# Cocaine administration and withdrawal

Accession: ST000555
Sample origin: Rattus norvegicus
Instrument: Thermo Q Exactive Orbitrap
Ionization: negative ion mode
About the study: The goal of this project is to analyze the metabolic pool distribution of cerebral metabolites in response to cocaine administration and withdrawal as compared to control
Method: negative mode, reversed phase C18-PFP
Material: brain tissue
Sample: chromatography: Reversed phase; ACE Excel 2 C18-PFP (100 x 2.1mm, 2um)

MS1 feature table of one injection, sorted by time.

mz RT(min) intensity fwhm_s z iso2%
305.1 0.66 9.9e4 2 1 -
286.1 0.66 7.7e4 3 - -
310.1 0.66 4.4e4 3 - -
179.0 0.67 2.0e6 2 1 2
186.1 0.67 6.7e5 2 1 5
118.0 0.67 2.5e5 2 - -
359.0 0.67 2.5e5 2 - -
325.0 0.67 2.1e5 2 1 11
117.0 0.67 1.0e5 3 - -
435.9 0.67 7.2e4 3 1 -
184.1 0.67 6.8e4 2 - -
268.0 0.67 5.6e4 2 - -
278.9 0.67 5.4e4 2 - -
105.1 0.67 5.0e4 2 - -
443.0 0.67 4.3e4 3 - -
263.0 0.67 4.2e4 3 - -
331.2 0.67 4.2e4 3 - -
366.0 0.67 3.7e5 2 1 10
89.0 0.67 3.4e5 2 1 -
185.1 0.67 2.5e5 3 - -
119.1 0.67 2.4e5 2 - -
365.2 0.67 1.8e5 2 - -
161.0 0.67 1.6e5 3 1 -
101.0 0.67 1.4e5 3 - -
113.0 0.67 1.1e5 2 - -
350.4 0.67 8.5e4 3 - -
396.9 0.67 8.1e4 2 - -
388.0 0.67 7.9e4 4 - -
404.0 0.67 7.8e4 2 1 28
358.3 0.67 7.8e4 2 - -
143.0 0.67 6.5e4 2 - -
93.1 0.67 6.0e4 2 - -
381.0 0.67 5.2e4 2 - -
403.0 0.67 4.9e4 3 - -
261.0 0.67 4.7e4 2 - -
149.1 0.67 4.6e4 2 - -
130.0 0.67 4.4e4 2 - -
164.0 0.68 5.0e5 2 - -
344.0 0.68 4.3e5 2 1 17
351.1 0.68 2.4e5 2 - -
87.0 0.68 1.5e5 2 - -
315.2 0.68 6.9e4 2 1 -
353.1 0.68 4.6e4 3 - -
128.0 0.69 3.7e5 2 - -
384.9 0.69 1.7e5 2 1 -
308.1 0.69 1.3e5 2 - -
376.1 0.69 1.1e5 2 - -
347.0 0.69 1.0e5 2 1 -
266.9 0.69 6.5e4 4 - -
354.0 0.69 5.3e4 2 - -
368.9 0.69 4.8e4 2 - -
395.0 0.69 4.5e4 4 - -
360.2 0.69 4.2e4 3 - -
373.0 0.69 2.2e5 3 1 -
349.1 0.69 8.8e4 2 - -
707.8 0.69 5.8e4 2 - -
189.0 0.69 5.4e4 3 - -
379.0 0.69 4.7e4 5 - -
167.0 0.70 5.5e6 2 1 1
335.0 0.70 1.4e6 2 1 2
357.0 0.70 2.2e5 2 - -
173.1 0.70 2.0e5 5 1 -
540.6 0.70 1.2e5 2 - -
670.4 0.70 9.5e4 2 - -
708.5 0.70 9.2e4 2 - -
524.7 0.70 6.9e4 2 - -
692.5 0.70 5.7e4 2 - -
502.0 0.70 5.2e4 2 - -
714.7 0.70 5.1e4 4 1 -
676.2 0.70 4.3e4 2 - -
91.0 0.71 2.4e6 3 1 -
154.0 0.71 2.7e5 4 1 3
135.0 0.72 2.7e5 3 1 3
509.0 0.72 2.2e5 3 1 6
183.1 0.72 6.3e4 2 - -
496.0 0.72 6.2e4 2 1 6
340.9 0.73 2.8e5 3 1 -
682.9 0.73 6.5e4 2 1 -
515.1 0.73 6.2e4 3 - -
114.0 0.73 3.4e5 3 1 -
166.0 0.74 2.3e5 2 - -
158.0 0.74 1.2e5 2 - -
386.9 0.74 6.1e4 3 - -
375.0 0.75 4.8e4 2 - -
253.1 0.78 9.9e5 3 1 4
507.0 0.78 8.6e4 2 1 -
427.0 0.79 9.0e4 2 1 6
677.1 0.80 2.0e5 2 1 8
503.1 0.81 1.5e6 2 1 4
341.0 0.81 6.3e4 2 - -
389.1 0.82 1.8e5 2 1 3
116.0 0.85 2.3e5 2 1 1
222.1 0.85 7.3e4 2 1 7
179.0 0.85 1.4e5 2 1 -
665.0 0.86 1.0e6 2 1 7
304.0 0.86 1.3e5 3 1 7
235.0 0.87 5.6e4 2 - -
151.0 0.88 1.9e5 2 1 -
817.0 0.88 6.0e4 2 1 11
415.2 0.91 1.3e5 3 1 6
196.0 0.94 5.5e4 3 - -
201.1 0.95 5.9e4 3 1 -
283.1 0.96 9.9e4 2 1 3
181.0 0.99 1.7e5 2 1 -
363.0 0.99 4.3e4 2 1 -
827.1 1.03 1.3e6 5 1 10
978.3 1.03 5.5e4 3 - -
349.2 1.03 5.2e4 2 1 -
151.0 1.03 5.3e5 2 1 5
979.0 1.04 1.2e5 3 1 23
405.1 1.04 4.8e4 2 1 8
357.1 1.05 7.2e4 4 1 13
148.0 1.05 4.5e4 2 1 -
122.0 1.08 5.8e4 2 1 -
183.0 1.09 5.4e4 5 - -
299.1 1.11 4.4e4 3 - -
989.1 1.18 1.1e6 2 1 13
135.0 1.19 4.3e4 3 1 -
168.0 1.19 5.0e4 2 1 -
223.0 1.25 1.4e5 3 1 2
242.1 1.26 7.3e4 3 - -
236.1 1.33 1.1e5 2 1 -
385.1 1.33 5.7e4 2 1 -
130.0 1.34 3.1e5 2 1 1
737.2 1.34 1.2e5 2 1 -
818.9 1.35 1.9e5 4 - -
818.4 1.35 3.5e5 2 1 3
278.1 1.35 1.7e5 2 1 6
557.0 1.35 9.1e4 2 1 5
899.5 1.36 4.1e5 3 1 -
980.5 1.37 3.0e5 2 1 -
318.0 1.37 2.0e5 2 1 7
274.1 1.37 5.2e4 2 1 6
521.9 1.38 5.6e4 2 1 5
438.0 1.38 5.9e4 2 - -
194.0 1.38 5.7e4 2 1 -
243.0 1.39 1.0e6 2 1 2
133.1 1.39 6.6e5 2 1 1
486.9 1.39 6.3e5 2 1 5
111.0 1.39 6.0e5 2 - -
377.1 1.39 5.1e4 2 1 -
130.1 1.40 5.4e5 2 1 -
393.1 1.40 9.6e4 2 1 16
462.1 1.41 9.7e4 2 1 5
218.1 1.42 1.6e6 2 1 1
437.0 1.42 3.0e5 2 1 5
232.1 1.44 6.3e4 2 1 6
257.1 1.44 4.3e4 2 1 -
204.0 1.45 9.0e4 2 1 6
501.2 1.45 6.4e4 2 1 -
384.1 1.45 8.7e4 2 1 11
247.1 1.46 1.1e5 2 1 7
243.2 1.47 4.2e4 2 1 -
443.2 1.48 2.6e5 2 1 7
283.1 1.49 1.8e5 2 1 7
314.1 1.49 8.9e4 2 1 -
405.2 1.52 3.0e5 2 1 3
811.1 1.52 5.8e4 2 1 -
673.2 1.53 1.6e5 2 1 7
275.1 1.54 3.8e5 2 1 2
135.0 1.54 5.8e4 2 1 -
551.0 1.54 5.8e4 2 1 -
267.1 1.54 3.3e6 2 1 2
535.0 1.54 5.7e5 2 1 5
802.8 1.54 3.8e5 1 1 12
802.1 1.54 7.7e4 2 - -
542.9 1.54 6.7e4 1 1 -
697.0 1.55 5.8e4 1 1 13
429.2 1.56 1.1e5 2 1 4
380.2 1.57 2.1e5 2 1 4
259.2 1.58 5.0e4 2 1 -
282.1 1.59 9.9e5 2 1 6
412.1 1.59 1.0e5 2 1 11
565.1 1.59 9.8e4 2 1 -
203.0 1.59 8.2e4 2 - -
847.9 1.59 7.1e4 2 1 -
251.1 1.61 7.4e4 2 1 -
157.1 1.64 6.0e4 2 1 3
210.0 1.64 4.6e4 2 1 -
437.2 1.65 8.8e4 2 1 4
933.4 1.66 5.3e4 2 1 17
250.1 1.67 8.6e4 2 - -
176.1 1.67 4.2e4 3 1 5
395.1 1.68 4.9e4 2 1 8
160.0 1.68 4.9e4 2 1 -
369.2 1.68 1.1e5 2 1 24
238.1 1.70 1.2e5 2 1 -
854.2 1.71 8.6e4 2 1 12
410.2 1.72 4.8e4 2 1 -
416.2 1.74 1.2e5 1 1 9
267.1 1.75 1.4e5 2 1 8
279.1 1.75 7.4e4 2 1 -
426.1 1.76 5.6e4 2 1 12
292.1 1.78 5.4e5 2 1 2
585.0 1.78 4.8e5 2 1 6
369.1 1.78 1.2e5 2 1 5
202.0 1.78 5.3e4 2 1 -
207.1 1.79 4.5e4 2 - -
395.1 1.80 1.0e5 2 1 9
233.0 1.82 7.6e5 2 1 6
243.1 1.82 5.5e4 2 1 -
296.1 1.83 8.2e4 2 1 -
352.1 1.85 6.8e4 2 1 9
272.0 1.86 4.3e4 2 1 -
411.1 1.87 7.7e4 2 1 9
453.3 1.88 1.6e5 2 1 5
274.1 1.88 4.8e4 2 - -
172.1 1.89 1.0e6 2 1 1
676.9 1.89 6.1e4 3 1 6
171.3 1.90 7.3e4 3 - -
245.1 1.90 4.2e4 2 1 7
549.2 1.92 6.8e4 2 1 -
164.0 1.92 6.6e5 2 1 1
368.2 1.93 5.4e4 2 - -
274.1 1.94 5.3e5 2 1 7
942.0 1.95 5.6e4 2 - -
217.0 1.95 1.3e5 2 1 7
222.0 1.96 6.4e4 2 1 -
680.3 1.99 8.5e4 2 1 -
592.1 2.00 5.3e4 3 1 8
345.1 2.01 1.2e5 2 1 8
313.1 2.02 6.0e4 2 1 -
235.1 2.04 1.3e5 2 1 -
173.0 2.04 1.2e5 2 1 10
258.1 2.05 3.1e5 2 1 5
518.2 2.05 6.1e5 2 1 6
777.0 2.05 1.2e5 2 1 13
680.3 2.07 6.2e4 2 1 -
515.0 2.09 7.1e4 2 1 9
188.0 2.10 6.5e5 2 1 2
326.1 2.10 1.3e5 2 1 11
144.0 2.10 1.3e5 2 1 -
363.2 2.10 1.2e5 2 1 -
376.8 2.10 4.7e4 2 - -
683.0 2.12 6.2e4 2 1 -
874.9 2.13 8.9e4 2 1 20
518.2 2.13 8.1e4 2 1 -
356.2 2.13 2.7e6 2 1 3
712.9 2.13 1.3e6 2 1 10
712.3 2.13 3.2e5 2 - -
564.2 2.13 1.4e5 2 - -
353.3 2.13 9.6e4 2 1 -
194.1 2.13 6.8e4 2 - -
208.1 2.14 2.7e6 2 1 2
564.9 2.14 7.1e5 2 1 6
722.0 2.14 2.4e5 2 1 10
417.1 2.15 4.3e5 2 1 7
416.1 2.15 1.3e5 2 - -
574.0 2.15 1.3e5 2 - -
365.1 2.16 3.6e5 2 1 5
559.8 2.16 1.1e5 1 1 17
412.1 2.16 2.7e5 2 1 6
568.8 2.16 7.6e4 2 - -
411.1 2.16 6.6e4 1 - -
549.2 2.16 4.7e4 2 1 -
203.1 2.17 2.5e6 2 1 1
407.0 2.17 6.4e5 2 1 4
544.1 2.17 2.9e5 2 1 5
429.2 2.17 1.0e5 2 1 9
272.1 2.17 1.5e5 2 1 7
427.2 2.17 9.8e4 2 - -
633.3 2.17 9.4e4 2 1 25
839.1 2.17 5.2e4 2 1 15
551.3 2.17 4.4e4 2 1 17
241.1 2.18 7.8e4 2 1 -
222.1 2.18 5.5e4 2 1 -
258.1 2.19 4.5e4 2 1 -
356.1 2.22 3.7e5 2 1 -
712.9 2.22 7.4e4 2 1 15
414.2 2.24 5.2e4 2 1 -
249.1 2.26 3.9e5 2 1 2
499.0 2.26 1.1e5 2 1 8
176.0 2.27 6.7e4 2 1 -
423.2 2.28 4.4e4 2 1 15
194.0 2.29 4.3e5 2 1 1
258.1 2.33 4.2e4 2 1 -
122.0 2.36 4.9e4 2 1 -
389.1 2.38 1.3e5 2 1 8
269.1 2.39 4.8e4 2 1 14
322.2 2.41 7.7e4 2 1 5
231.1 2.44 1.2e5 2 1 -
580.1 2.44 4.8e4 2 1 13
380.1 2.50 6.1e4 2 1 6
225.2 2.56 5.3e4 23 - -
389.1 2.56 4.2e4 2 - -
309.0 2.57 8.2e4 2 1 6
414.2 2.60 1.7e5 4 1 -
389.1 2.63 9.2e5 2 1 9
194.2 2.63 9.3e4 2 1 -
801.1 2.63 4.9e4 2 1 -
422.1 2.66 9.7e4 3 1 -
446.2 2.72 2.0e5 2 1 8
815.0 2.72 4.2e4 3 1 -
414.1 2.73 1.2e6 2 1 4
828.8 2.73 2.8e5 2 1 13
601.9 2.73 4.7e4 1 - -
355.1 2.73 4.4e4 2 1 -
828.2 2.73 4.3e4 3 - -
851.0 2.73 4.2e4 3 1 -
187.1 2.74 1.3e5 2 1 8
335.2 2.74 5.8e4 2 1 9
400.2 2.76 1.3e5 2 1 6
337.2 2.87 1.6e5 2 1 8
419.1 2.88 1.2e5 2 1 -
421.1 2.88 6.4e4 2 1 29
336.1 2.88 5.9e4 2 - -
181.1 2.88 5.2e4 2 1 -
748.9 2.88 5.0e4 2 1 -
198.0 2.89 5.3e6 2 1 29
396.8 2.89 9.3e5 2 1 -
398.9 2.89 4.9e5 2 1 23
821.0 2.89 8.0e4 2 - -
818.9 2.89 5.7e4 2 - -
620.1 2.89 5.5e4 2 1 -
618.2 2.89 5.4e4 2 1 -
823.0 2.89 4.9e4 2 1 -
471.1 2.89 2.1e5 2 1 9
302.2 2.90 7.7e4 2 1 -
427.3 2.90 7.5e4 2 - -
443.9 2.91 6.0e4 2 1 -
736.0 2.91 5.6e4 3 1 -
537.0 2.91 6.8e4 2 1 18
371.1 2.91 6.4e4 3 1 -
245.1 2.92 3.7e5 2 1 2
720.9 2.92 2.8e5 3 1 -
362.1 2.92 1.9e5 4 1 3
605.9 2.92 1.4e5 2 1 -
898.0 2.92 5.8e4 3 1 -
607.9 2.92 5.5e4 2 1 9
491.0 2.92 5.5e4 2 1 9
360.1 2.93 5.4e5 4 1 -
722.9 2.93 1.9e5 3 1 27
743.1 2.94 4.3e4 4 1 -
735.9 2.98 8.1e4 2 1 -
737.9 2.98 4.4e4 2 1 -
255.1 2.99 8.2e5 2 1 2
751.0 2.99 2.8e5 2 1 22
375.2 2.99 6.7e4 2 1 -
750.3 2.99 5.0e4 3 - -
528.2 3.01 1.2e5 2 1 6
726.1 3.01 5.0e4 2 1 11
350.0 3.02 8.2e4 2 1 8
471.2 3.02 7.7e4 2 1 9
265.1 3.06 5.2e5 2 1 5
530.9 3.06 1.1e5 2 1 12
471.3 3.06 5.9e4 2 1 -
293.1 3.09 1.6e5 2 1 7
242.0 3.11 9.4e5 2 1 -
244.0 3.11 8.7e5 2 1 1
486.8 3.11 2.5e5 2 1 -
226.1 3.11 1.1e5 2 1 -
507.0 3.11 5.0e4 2 1 -
484.7 3.12 1.4e5 2 1 -
488.8 3.12 1.2e5 2 1 7
509.0 3.12 7.6e4 3 1 -
629.8 3.12 5.4e4 2 - -
528.2 3.14 2.3e5 2 1 7
431.2 3.18 4.2e4 2 1 12
337.1 3.27 1.2e5 2 1 5
409.2 3.27 7.2e4 2 1 8
431.2 3.39 5.9e4 2 1 12
460.2 3.39 4.7e4 2 1 6
783.1 3.43 5.8e4 3 1 5
895.0 3.46 2.2e5 2 1 3
329.3 3.49 5.9e4 2 1 6
801.7 3.51 5.0e4 2 - -
451.4 3.60 1.6e5 2 1 5
513.1 3.60 1.1e5 2 1 9
457.2 3.61 4.3e4 2 1 -
915.7 3.66 6.9e4 4 1 7
257.2 3.75 4.7e4 2 1 -
997.7 3.75 4.7e4 4 1 -
973.6 3.79 8.2e4 3 - -
974.2 3.80 6.6e4 3 1 -
969.3 3.80 1.5e5 3 1 4
457.2 3.83 1.5e5 2 1 9
987.8 3.85 1.6e5 4 1 5
998.8 3.85 5.0e4 3 1 -
746.3 3.87 5.7e4 4 - -
413.2 3.93 6.2e4 2 1 14
980.8 3.96 1.3e5 3 1 4
158.2 4.06 2.3e6 2 1 1
157.3 4.07 4.8e5 2 - -
355.1 4.07 8.4e4 2 1 7
156.2 4.08 4.3e4 3 - -
487.3 4.11 1.1e6 2 1 5
243.3 4.11 3.7e5 2 1 -
975.4 4.11 1.5e5 2 1 17
509.3 4.11 1.3e5 3 1 8
997.4 4.11 8.0e4 2 1 27
444.3 4.12 5.8e4 2 1 -
283.2 4.13 1.8e5 2 1 3
444.3 4.17 1.1e5 2 1 -
393.3 4.18 5.9e5 2 1 8
196.2 4.18 8.4e4 2 1 -
415.2 4.18 6.6e4 2 1 -
395.3 4.25 1.6e5 2 1 9
395.2 4.33 4.7e4 2 1 28
285.2 4.40 4.3e5 2 1 3
142.2 4.40 4.6e4 2 - -
